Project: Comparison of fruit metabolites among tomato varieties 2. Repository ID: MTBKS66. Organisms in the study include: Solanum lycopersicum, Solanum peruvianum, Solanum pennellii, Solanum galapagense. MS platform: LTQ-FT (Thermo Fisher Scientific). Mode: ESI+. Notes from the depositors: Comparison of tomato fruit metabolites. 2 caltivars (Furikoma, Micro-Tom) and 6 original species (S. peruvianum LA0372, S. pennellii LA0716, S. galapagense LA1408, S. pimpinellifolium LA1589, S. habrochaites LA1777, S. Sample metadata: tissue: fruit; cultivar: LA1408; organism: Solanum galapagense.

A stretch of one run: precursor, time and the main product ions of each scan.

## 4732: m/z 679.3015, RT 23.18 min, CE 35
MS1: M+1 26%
large (over 50%)	522.141, 643.062, 647.203
medium (15 to 50%)	464.266, 490.223, 629.119
small (up to 15%)	315.170, 337.110, 357.289, 371.284, 401.268, 507.989, 514.068, 526.081, 587.220, 603.157, 611.300, 619.278, 661.262

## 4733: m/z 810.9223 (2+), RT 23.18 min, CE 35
large (over 50%)	679.853, 736.293, 736.959
medium (15 to 50%)	666.565, 680.501, 788.038, 1164.494, 1165.500
small (up to 15%)	308.287, 439.327, 456.239, 538.295, 555.247, 626.341, 665.818, 681.610, 691.058, 722.347, 723.137, 727.587, 728.368, 788.933, 792.972, 793.736, 801.311, 801.965, 994.468, 995.508, 1065.512, 1066.543, 1136.505, 1166.561, 1221.539, 1222.554, 1358.758

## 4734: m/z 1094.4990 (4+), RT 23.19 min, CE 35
large (over 50%)	1419.906
medium (15 to 50%)	1060.982, 1065.013, 1376.261, 1381.992, 1413.848
small (up to 15%)	1028.044, 1029.827, 1032.317, 1033.450, 1037.230, 1049.560, 1052.140, 1053.892, 1056.423, 1057.776, 1058.467, 1060.364, 1065.729, 1329.592, 1338.608, 1344.358, 1359.579, 1364.762, 1365.523, 1366.377, 1367.402, 1370.539, 1377.106, 1382.750, 1402.874, 1404.945, 1407.922, 1408.659, 1410.452, 1414.645

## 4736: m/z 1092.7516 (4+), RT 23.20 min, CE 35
large (over 50%)	1418.994
medium (15 to 50%)	1060.163, 1064.550, 1381.337, 1413.157
small (up to 15%)	1021.162, 1023.405, 1024.946, 1027.986, 1031.875, 1036.153, 1041.583, 1044.540, 1048.957, 1051.466, 1052.976, 1055.749, 1057.373, 1058.197, 1317.818, 1323.264, 1328.375, 1338.025, 1341.506, 1347.660, 1351.961, 1358.400, 1360.585, 1362.552, 1363.522, 1364.719, 1370.057, 1375.298, 1375.957, 1385.570, 1407.248

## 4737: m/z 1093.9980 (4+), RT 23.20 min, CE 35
large (over 50%)	1419.420
medium (15 to 50%)	1051.839, 1056.022, 1057.663, 1060.438, 1064.879, 1370.003, 1375.784, 1381.630
small (up to 15%)	1021.357, 1025.423, 1027.855, 1032.516, 1049.448, 1053.673, 1058.444, 1065.527, 1075.620, 1299.040, 1306.197, 1329.311, 1332.794, 1357.000, 1358.838, 1359.783, 1364.705, 1366.795, 1372.295, 1376.524, 1382.329, 1407.722, 1409.917, 1413.304, 1414.134, 1414.796, 1420.396

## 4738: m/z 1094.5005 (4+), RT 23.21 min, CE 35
large (over 50%)	1420.124
medium (15 to 50%)	1056.488, 1057.851, 1060.786, 1065.116, 1376.254, 1381.899, 1413.813, 1419.460
small (up to 15%)	1014.996, 1020.696, 1024.612, 1032.398, 1052.158, 1053.913, 1058.640, 1061.566, 1065.819, 1283.277, 1327.197, 1329.887, 1333.021, 1339.018, 1344.297, 1349.866, 1352.134, 1359.447, 1365.265, 1367.613, 1370.252, 1371.125, 1382.799, 1408.086, 1410.442, 1414.714, 1421.231

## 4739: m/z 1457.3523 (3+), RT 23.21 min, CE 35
large (over 50%)	1418.597
medium (15 to 50%)	1369.160, 1406.913, 1409.240, 1412.302, 1413.064
small (up to 15%)	1202.348, 1225.912, 1230.004, 1299.965, 1304.110, 1311.205, 1313.764, 1314.999, 1322.462, 1337.348, 1343.352, 1345.570, 1347.584, 1360.169, 1363.666, 1366.110, 1375.682, 1380.524, 1381.491, 1385.405, 1397.499, 1401.234, 1403.051, 1403.873, 1419.998, 1422.583, 1424.511, 1425.153, 1439.596, 1948.703

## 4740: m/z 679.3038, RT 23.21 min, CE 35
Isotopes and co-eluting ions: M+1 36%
large (over 50%)	522.200, 647.309
medium (15 to 50%)	464.206, 490.182, 629.133, 643.098
small (up to 15%)	315.147, 371.314, 401.193, 508.035, 514.138, 526.197, 587.295, 603.130, 611.278, 619.288, 661.145

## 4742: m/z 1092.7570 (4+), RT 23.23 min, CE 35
large (over 50%)	1418.907
medium (15 to 50%)	1055.780, 1057.345, 1060.182, 1064.446, 1381.066
small (up to 15%)	1019.292, 1024.983, 1036.312, 1039.711, 1048.820, 1051.257, 1053.246, 1304.259, 1306.213, 1323.819, 1329.532, 1337.632, 1338.875, 1343.452, 1346.670, 1347.605, 1360.234, 1364.540, 1366.464, 1369.654, 1375.628, 1376.607, 1379.814, 1381.719, 1384.508, 1385.235, 1396.674, 1397.868, 1407.483, 1413.152

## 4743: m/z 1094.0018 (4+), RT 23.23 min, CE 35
large (over 50%)	1381.648, 1419.345
medium (15 to 50%)	1049.117, 1056.191, 1060.479, 1064.796, 1376.487, 1413.221, 1420.206
small (up to 15%)	1027.695, 1032.319, 1036.566, 1040.135, 1042.230, 1044.984, 1051.121, 1051.978, 1053.043, 1053.828, 1057.739, 1328.002, 1333.449, 1338.143, 1360.981, 1362.674, 1364.669, 1367.262, 1370.400, 1375.636, 1382.589, 1385.600, 1401.584, 1407.498, 1410.238, 1413.836, 1418.708

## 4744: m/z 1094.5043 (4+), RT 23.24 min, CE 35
large (over 50%)	1419.797
medium (15 to 50%)	1056.411, 1057.778, 1060.786, 1065.066, 1382.314
small (up to 15%)	1004.997, 1024.042, 1032.446, 1045.133, 1049.624, 1050.285, 1050.933, 1052.077, 1053.736, 1058.667, 1065.882, 1259.315, 1332.010, 1348.485, 1351.316, 1358.518, 1365.000, 1370.402, 1371.169, 1372.767, 1376.357, 1380.003, 1381.458, 1402.302, 1404.880, 1408.076, 1410.682, 1414.172, 1415.006, 1420.776

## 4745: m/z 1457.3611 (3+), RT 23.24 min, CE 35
large (over 50%)	1412.805, 1418.698
small (up to 15%)	1265.341, 1309.732, 1318.790, 1325.933, 1328.874, 1337.746, 1341.157, 1343.325, 1347.052, 1348.091, 1352.421, 1353.532, 1360.662, 1362.319, 1363.403, 1369.469, 1371.825, 1375.128, 1380.497, 1381.112, 1388.463, 1392.630, 1394.501, 1395.347, 1397.530, 1398.205, 1401.385, 1403.819, 1406.498, 1407.329, 1409.079, 1409.682, 1413.688, 1431.952

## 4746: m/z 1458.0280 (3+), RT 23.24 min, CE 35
large (over 50%)	1413.279, 1419.126
medium (15 to 50%)	1381.302, 1409.926, 1419.995
small (up to 15%)	1259.204, 1266.037, 1278.465, 1327.151, 1333.798, 1336.027, 1338.389, 1343.802, 1351.297, 1354.942, 1357.426, 1363.721, 1364.512, 1369.759, 1370.463, 1371.205, 1375.365, 1382.073, 1392.160, 1392.805, 1398.236, 1401.526, 1403.569, 1404.484, 1407.159, 1408.074, 1409.203, 1414.294, 1436.650, 1844.678, 1955.688

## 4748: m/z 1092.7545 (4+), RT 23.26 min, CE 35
large (over 50%)	1418.863
medium (15 to 50%)	1060.057, 1064.966, 1381.155
small (up to 15%)	1019.013, 1023.731, 1027.281, 1032.122, 1048.865, 1053.204, 1055.502, 1056.182, 1057.568, 1064.168, 1075.461, 1302.643, 1303.585, 1305.552, 1321.152, 1331.921, 1337.897, 1343.288, 1364.415, 1365.596, 1369.411, 1370.173, 1371.690, 1375.042, 1375.829, 1379.677, 1385.921, 1407.138, 1409.615, 1412.750, 1413.395, 1419.809

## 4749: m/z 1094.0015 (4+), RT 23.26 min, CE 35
large (over 50%)	1419.537
medium (15 to 50%)	1057.766, 1060.401, 1064.963, 1375.596, 1381.579, 1413.770
small (up to 15%)	1017.190, 1020.046, 1023.689, 1032.285, 1036.407, 1044.956, 1047.317, 1051.609, 1052.443, 1053.488, 1056.187, 1061.113, 1078.092, 1291.670, 1300.275, 1330.347, 1338.282, 1344.228, 1353.852, 1356.606, 1365.002, 1366.831, 1370.009, 1370.982, 1372.312, 1376.346, 1382.340, 1386.326, 1407.854

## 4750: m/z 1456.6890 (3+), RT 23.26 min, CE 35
large (over 50%)	1418.809
medium (15 to 50%)	1381.066, 1406.823, 1409.003, 1409.669, 1412.567, 1413.279, 1418.176
small (up to 15%)	1287.187, 1303.892, 1305.084, 1309.151, 1328.729, 1337.918, 1340.830, 1343.151, 1344.065, 1346.061, 1347.545, 1357.966, 1360.298, 1363.340, 1364.011, 1365.752, 1369.094, 1371.762, 1375.154, 1385.876, 1391.959, 1394.587, 1397.646, 1401.033, 1403.001, 1403.879, 1407.669, 1957.376

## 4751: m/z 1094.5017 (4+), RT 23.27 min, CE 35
large (over 50%)	1419.741
medium (15 to 50%)	1056.387, 1057.828, 1060.885, 1065.205, 1376.523, 1381.965, 1413.718, 1420.681
small (up to 15%)	1009.365, 1021.212, 1028.186, 1036.884, 1045.047, 1049.717, 1053.866, 1315.991, 1327.202, 1329.870, 1332.506, 1338.992, 1343.331, 1344.207, 1348.057, 1358.845, 1359.641, 1363.992, 1370.402, 1373.362, 1375.515, 1377.229, 1397.785, 1409.044, 1410.073, 1414.564, 1421.575

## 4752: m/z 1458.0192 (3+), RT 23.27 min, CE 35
large (over 50%)	1419.157
medium (15 to 50%)	1381.367, 1412.963, 1413.769
small (up to 15%)	1236.171, 1290.081, 1298.692, 1317.676, 1329.843, 1341.693, 1343.802, 1345.979, 1348.997, 1352.272, 1361.186, 1364.098, 1368.474, 1370.161, 1372.224, 1375.337, 1388.610, 1389.787, 1396.232, 1398.192, 1401.390, 1402.303, 1404.462, 1407.161, 1408.102, 1409.806, 1427.359, 1430.830, 1439.743, 1672.924, 1674.399, 1870.556

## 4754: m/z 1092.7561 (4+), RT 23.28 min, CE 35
large (over 50%)	1064.589, 1413.093, 1419.204
medium (15 to 50%)	1052.934, 1057.334, 1060.086, 1380.766, 1381.471, 1418.507
small (up to 15%)	1029.142, 1035.987, 1037.065, 1040.064, 1042.781, 1047.456, 1048.943, 1053.569, 1056.208, 1061.169, 1317.345, 1321.976, 1328.916, 1331.779, 1332.515, 1337.937, 1343.731, 1360.219, 1364.062, 1369.963, 1375.253, 1376.072, 1384.846, 1400.763, 1404.582, 1407.402, 1409.059

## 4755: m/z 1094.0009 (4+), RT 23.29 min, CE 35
large (over 50%)	1419.217, 1419.929
medium (15 to 50%)	1056.093, 1060.466, 1381.676, 1413.411
small (up to 15%)	934.896, 1023.161, 1024.055, 1025.142, 1029.726, 1032.579, 1037.136, 1045.192, 1049.257, 1051.072, 1052.066, 1053.124, 1053.827, 1057.564, 1064.972, 1327.695, 1329.242, 1347.865, 1352.765, 1360.230, 1362.837, 1363.529, 1364.961, 1369.664, 1370.437, 1376.320, 1379.851, 1382.481, 1410.144, 1414.271

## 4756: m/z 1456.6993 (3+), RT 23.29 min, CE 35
large (over 50%)	1418.676
medium (15 to 50%)	1381.090, 1407.074, 1409.198, 1412.360, 1413.019
small (up to 15%)	1291.131, 1309.680, 1310.643, 1316.904, 1320.506, 1321.657, 1337.940, 1346.907, 1357.261, 1359.472, 1360.558, 1363.148, 1363.916, 1367.256, 1368.636, 1369.622, 1371.505, 1375.489, 1380.441, 1389.477, 1391.532, 1395.327, 1397.888, 1399.164, 1400.643, 1401.363, 1403.366, 1404.065, 1826.780, 1923.828

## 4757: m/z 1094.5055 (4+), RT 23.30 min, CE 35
large (over 50%)	1060.849, 1420.025
medium (15 to 50%)	1065.199, 1376.097, 1382.121, 1414.428, 1419.424
small (up to 15%)	1004.187, 1032.526, 1037.064, 1045.316, 1049.581, 1052.237, 1054.068, 1056.837, 1057.751, 1058.452, 1279.841, 1290.303, 1301.445, 1322.658, 1327.307, 1338.405, 1344.427, 1348.039, 1354.001, 1362.021, 1365.977, 1370.807, 1376.803, 1381.283, 1386.502, 1410.201, 1411.161, 1413.703, 1420.702

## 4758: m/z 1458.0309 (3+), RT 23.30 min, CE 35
large (over 50%)	1413.216, 1418.960, 1419.616
medium (15 to 50%)	1375.925, 1381.469, 1395.810, 1403.684, 1407.307, 1409.715
small (up to 15%)	1320.961, 1337.331, 1338.508, 1341.621, 1346.237, 1350.422, 1355.610, 1358.404, 1360.677, 1363.732, 1366.722, 1370.094, 1370.918, 1375.170, 1382.132, 1385.903, 1390.931, 1392.142, 1398.124, 1401.510, 1402.284, 1404.401, 1408.147, 1414.080, 1424.972, 1436.885, 1936.034

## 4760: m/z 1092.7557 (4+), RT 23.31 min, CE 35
large (over 50%)	1418.839
medium (15 to 50%)	1055.721, 1057.228, 1060.117, 1064.370, 1375.177, 1380.965, 1381.601, 1413.126
small (up to 15%)	982.444, 1014.675, 1027.998, 1028.888, 1031.654, 1048.975, 1051.274, 1051.928, 1052.904, 1328.451, 1335.993, 1338.122, 1343.579, 1346.843, 1349.487, 1352.805, 1358.971, 1364.108, 1366.648, 1369.847, 1376.646, 1385.516, 1400.100, 1401.371, 1404.037, 1407.238, 1809.155

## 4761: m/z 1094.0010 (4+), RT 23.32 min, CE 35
large (over 50%)	1419.428
medium (15 to 50%)	1056.218, 1057.811, 1060.628, 1064.875, 1375.918, 1381.562, 1382.266, 1413.770
small (up to 15%)	1011.756, 1015.460, 1032.380, 1046.404, 1052.093, 1053.689, 1065.581, 1285.927, 1291.338, 1315.850, 1326.843, 1327.810, 1329.246, 1333.073, 1347.998, 1353.811, 1364.556, 1365.377, 1366.484, 1369.766, 1370.561, 1371.764, 1376.663, 1401.021, 1404.608, 1407.839, 1420.317

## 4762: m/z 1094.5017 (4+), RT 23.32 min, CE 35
large (over 50%)	1419.901
medium (15 to 50%)	1053.841, 1060.821, 1065.144, 1376.264, 1382.109, 1413.724
small (up to 15%)	1028.398, 1029.987, 1032.418, 1036.252, 1047.273, 1049.200, 1051.976, 1056.142, 1056.981, 1058.145, 1065.839, 1329.225, 1338.982, 1344.542, 1348.424, 1357.192, 1359.431, 1361.323, 1365.424, 1370.799, 1371.927, 1377.013, 1386.320, 1397.836, 1407.944, 1410.530, 1414.533, 1419.294, 1420.670

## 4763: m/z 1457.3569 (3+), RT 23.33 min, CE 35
large (over 50%)	1418.537
medium (15 to 50%)	1374.889, 1380.770, 1403.592, 1406.821, 1409.411, 1412.983
small (up to 15%)	1275.809, 1291.923, 1293.990, 1310.265, 1313.267, 1327.983, 1331.746, 1337.612, 1341.462, 1343.204, 1347.297, 1355.677, 1357.459, 1365.545, 1371.876, 1375.649, 1383.404, 1391.842, 1395.701, 1397.731, 1400.537, 1401.471, 1407.620, 1412.133, 1413.804, 1419.348, 1435.926, 1438.928, 1724.579

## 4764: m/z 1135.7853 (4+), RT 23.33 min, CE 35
large (over 50%)	1437.694, 1475.489
medium (15 to 50%)	1098.178, 1102.493, 1106.923, 1432.094, 1469.627
small (up to 15%)	1046.123, 1060.807, 1065.852, 1070.136, 1071.683, 1074.468, 1078.322, 1088.546, 1091.400, 1093.854, 1095.264, 1096.015, 1099.710, 1304.085, 1305.992, 1377.250, 1388.734, 1400.410, 1403.993, 1418.452, 1419.178, 1420.527, 1421.351, 1426.071, 1426.707, 1438.569, 1441.935, 1456.917, 1463.768

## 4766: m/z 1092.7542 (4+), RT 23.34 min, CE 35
large (over 50%)	1418.977
medium (15 to 50%)	1055.796, 1057.460, 1060.294, 1064.313, 1381.191, 1412.943
small (up to 15%)	981.084, 1027.648, 1032.260, 1035.747, 1036.542, 1038.841, 1046.882, 1050.968, 1053.055, 1059.690, 1064.966, 1073.474, 1302.627, 1331.938, 1337.781, 1340.888, 1347.551, 1352.307, 1356.265, 1358.596, 1362.308, 1364.396, 1369.810, 1375.359, 1376.022, 1406.915, 1407.649, 1410.323, 1419.930

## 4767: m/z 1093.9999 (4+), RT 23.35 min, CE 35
large (over 50%)	1419.365
medium (15 to 50%)	1056.137, 1057.817, 1060.607, 1064.880, 1375.971, 1381.514, 1382.143, 1420.046
small (up to 15%)	1004.075, 1023.754, 1028.114, 1032.065, 1046.677, 1049.310, 1051.912, 1053.186, 1053.935, 1303.753, 1332.494, 1338.098, 1344.428, 1347.465, 1351.957, 1353.353, 1359.038, 1364.191, 1365.025, 1369.900, 1371.127, 1376.726, 1404.674, 1408.026, 1410.028, 1413.470, 1414.262

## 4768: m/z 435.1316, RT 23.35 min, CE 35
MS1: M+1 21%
large (over 50%)	273.124
small (up to 15%)	417.102

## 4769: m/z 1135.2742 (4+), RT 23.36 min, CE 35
large (over 50%)	1437.847, 1475.551
medium (15 to 50%)	1098.083, 1099.829, 1102.406, 1107.011, 1431.886
small (up to 15%)	1067.049, 1069.811, 1078.649, 1082.660, 1084.283, 1084.929, 1089.661, 1093.646, 1095.559, 1098.691, 1100.465, 1103.613, 1117.822, 1361.837, 1363.606, 1381.395, 1387.041, 1394.312, 1399.949, 1403.957, 1408.329, 1415.982, 1417.548, 1419.197, 1426.073, 1447.590, 1463.770, 1469.283, 1469.954

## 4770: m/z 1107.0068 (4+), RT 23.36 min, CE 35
large (over 50%)	1438.017
medium (15 to 50%)	1069.996, 1071.609, 1074.287, 1078.530, 1399.940, 1400.575, 1432.059
small (up to 15%)	989.324, 1022.035, 1030.570, 1037.779, 1038.972, 1045.513, 1046.601, 1050.123, 1065.331, 1066.998, 1067.617, 1304.030, 1309.695, 1343.574, 1357.235, 1362.471, 1372.666, 1374.014, 1381.180, 1383.278, 1388.726, 1394.024, 1394.972, 1404.951, 1419.562, 1420.533, 1423.043, 1425.999

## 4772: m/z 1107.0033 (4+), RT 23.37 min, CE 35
large (over 50%)	1438.326
medium (15 to 50%)	1069.950, 1074.523, 1078.823, 1400.396, 1432.232, 1437.694
small (up to 15%)	1030.444, 1042.007, 1043.589, 1046.017, 1047.040, 1050.477, 1055.819, 1058.963, 1060.943, 1063.260, 1067.604, 1071.969, 1344.186, 1351.148, 1354.895, 1356.848, 1358.394, 1362.828, 1375.597, 1378.018, 1383.248, 1384.018, 1388.984, 1394.271, 1395.115, 1419.827, 1420.907, 1426.905, 1428.650

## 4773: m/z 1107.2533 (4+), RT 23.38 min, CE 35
large (over 50%)	1400.026, 1437.724
medium (15 to 50%)	1069.970, 1074.159, 1078.554, 1432.187
small (up to 15%)	940.949, 1037.639, 1044.530, 1046.056, 1050.821, 1060.667, 1063.084, 1065.248, 1066.075, 1067.462, 1071.486, 1075.123, 1264.934, 1287.488, 1305.492, 1322.998, 1350.328, 1376.432, 1378.910, 1382.413, 1383.464, 1385.100, 1385.978, 1388.557, 1394.533, 1419.157, 1425.816, 1428.448, 1431.451, 1438.658

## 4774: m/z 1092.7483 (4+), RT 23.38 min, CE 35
large (over 50%)	1418.804
medium (15 to 50%)	1055.747, 1060.200, 1064.445, 1375.784, 1381.179
small (up to 15%)	999.047, 1027.294, 1031.773, 1044.121, 1048.631, 1049.262, 1051.176, 1053.276, 1057.581, 1062.280, 1265.829, 1312.957, 1329.240, 1337.631, 1343.830, 1348.027, 1357.998, 1362.146, 1364.495, 1366.706, 1369.147, 1369.858, 1371.856, 1375.085, 1385.560, 1392.016, 1400.750, 1407.740, 1412.711, 1413.488

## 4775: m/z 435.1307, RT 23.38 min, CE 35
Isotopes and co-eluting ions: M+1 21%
large (over 50%)	273.119
small (up to 15%)	417.073

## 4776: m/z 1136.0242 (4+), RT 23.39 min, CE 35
large (over 50%)	1437.798, 1475.611
medium (15 to 50%)	1095.642, 1098.133, 1099.945, 1102.455, 1106.952, 1431.999, 1438.554, 1476.508
small (up to 15%)	1055.960, 1074.617, 1084.229, 1087.107, 1090.878, 1091.520, 1093.827, 1094.926, 1096.474, 1098.791, 1364.134, 1383.299, 1395.098, 1399.836, 1405.363, 1412.782, 1413.616, 1419.521, 1420.414, 1421.315, 1422.552, 1426.235, 1442.465, 1460.596, 1469.648, 1470.382

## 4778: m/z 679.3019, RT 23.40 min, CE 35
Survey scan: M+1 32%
large (over 50%)	647.201
medium (15 to 50%)	464.220, 522.109
small (up to 15%)	401.281, 490.167, 507.993, 603.226, 611.164, 619.189, 629.238, 643.237, 661.194

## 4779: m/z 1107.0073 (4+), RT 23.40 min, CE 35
large (over 50%)	1438.002
medium (15 to 50%)	1070.048, 1071.822, 1074.502, 1078.821, 1394.486, 1400.252, 1432.327, 1438.729
small (up to 15%)	1034.671, 1036.521, 1038.292, 1046.135, 1058.952, 1063.112, 1065.353, 1065.999, 1067.683, 1348.349, 1357.196, 1362.620, 1367.030, 1375.645, 1377.609, 1383.430, 1384.058, 1385.097, 1388.774, 1390.688, 1391.669, 1393.707, 1401.009, 1419.687, 1426.345, 1433.055, 1440.307
